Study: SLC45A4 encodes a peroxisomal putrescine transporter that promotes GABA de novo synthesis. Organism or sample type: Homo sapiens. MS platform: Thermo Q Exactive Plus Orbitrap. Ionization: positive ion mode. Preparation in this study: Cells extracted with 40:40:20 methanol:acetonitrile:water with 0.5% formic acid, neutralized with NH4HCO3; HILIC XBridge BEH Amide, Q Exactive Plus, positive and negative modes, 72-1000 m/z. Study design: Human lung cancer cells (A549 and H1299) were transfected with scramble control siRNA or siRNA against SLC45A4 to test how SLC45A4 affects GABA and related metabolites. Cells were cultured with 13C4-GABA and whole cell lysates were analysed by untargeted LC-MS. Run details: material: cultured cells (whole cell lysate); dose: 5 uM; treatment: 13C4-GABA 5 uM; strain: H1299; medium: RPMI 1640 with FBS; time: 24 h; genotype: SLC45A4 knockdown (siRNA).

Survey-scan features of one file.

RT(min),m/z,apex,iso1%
6.90,401.206,4.7e4,-
6.90,129.139,4.4e4,-
6.91,124.112,8.1e4,-
6.91,245.166,4.9e4,-
6.91,287.114,6.0e4,-
6.91,222.112,3.8e4,-
6.91,283.014,3.5e4,-
6.92,268.120,7.7e4,-
6.92,444.379,7.0e4,-
6.92,158.972,5.4e4,-
6.92,393.297,3.9e4,-
6.92,101.071,1.3e5,-
6.92,437.223,8.2e4,-
6.92,409.192,6.7e4,-
6.92,114.055,5.1e4,-
6.92,605.118,3.2e4,-
6.93,113.071,3.6e4,-
6.94,371.197,5.7e4,-
6.94,237.088,5.7e4,-
6.94,222.047,5.5e4,-
6.94,183.011,5.1e4,-
6.94,351.068,4.8e4,-
6.94,223.096,3.5e4,-
6.95,253.066,7.7e4,-
6.95,335.094,1.9e5,-
6.95,243.178,4.0e4,-
6.95,258.679,3.8e4,-
6.96,112.087,3.2e4,-
6.96,211.012,1.6e5,-
6.96,523.116,4.5e4,-
6.96,241.077,3.5e4,-
6.96,104.119,3.4e4,-
6.97,455.291,2.2e5,31
6.97,175.001,1.2e5,-
6.97,188.103,8.6e4,-
6.97,163.968,6.8e4,-
6.97,235.154,3.9e4,-
6.97,184.024,3.9e4,-
6.97,327.851,3.2e4,-
6.97,391.087,6.4e4,-
